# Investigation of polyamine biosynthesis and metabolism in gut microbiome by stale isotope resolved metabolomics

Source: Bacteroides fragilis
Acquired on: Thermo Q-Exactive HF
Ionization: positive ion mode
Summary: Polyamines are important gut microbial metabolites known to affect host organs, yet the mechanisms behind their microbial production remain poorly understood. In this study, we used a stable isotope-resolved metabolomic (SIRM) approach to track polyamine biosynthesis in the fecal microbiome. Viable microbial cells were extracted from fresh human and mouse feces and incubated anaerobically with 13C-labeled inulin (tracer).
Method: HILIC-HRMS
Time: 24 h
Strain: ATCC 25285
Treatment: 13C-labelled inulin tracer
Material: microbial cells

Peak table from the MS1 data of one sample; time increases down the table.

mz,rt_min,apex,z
360.1501,9.05,2.5e5,-
472.2276,9.05,2.3e5,-
319.6667,9.05,2.1e5,-
428.3932,9.06,1.8e6,-
156.0708,9.06,9.4e5,-
155.9421,9.08,2.6e5,-
514.2443,9.10,4.5e5,2
429.3960,9.10,2.8e5,-
425.3738,9.10,2.4e5,-
399.3583,9.10,2.2e5,-
132.0709,9.11,3.5e5,-
90.3033,9.11,2.3e5,-
402.2349,9.12,3.1e5,-
59.0612,9.15,1.1e6,-
116.0710,9.15,4.3e5,-
158.0810,9.16,3.4e5,-
333.1769,9.16,2.8e5,-
89.8087,9.16,2.4e5,-
91.0526,9.17,6.6e5,-
108.0561,9.18,1.6e6,-
427.7096,9.18,1.3e6,2
348.0705,9.18,7.2e5,-
245.1067,9.18,5.3e5,-
295.1138,9.18,3.4e5,-
93.0656,9.18,3.1e5,-
394.6987,9.19,6.0e5,-
133.0741,9.20,6.5e5,-
92.0622,9.20,2.4e5,-
448.2045,9.20,2.1e5,-
90.0588,9.21,7.2e5,-
92.0598,9.21,7.0e5,-
131.1626,9.21,4.0e5,-
132.0720,9.21,3.5e5,-
501.2273,9.21,2.9e5,-
528.6461,9.21,2.5e5,-
184.1083,9.21,2.3e5,-
87.0447,9.22,1.9e6,-
357.1881,9.23,3.8e5,-
719.3251,9.23,3.6e5,2
328.1868,9.23,2.4e5,-
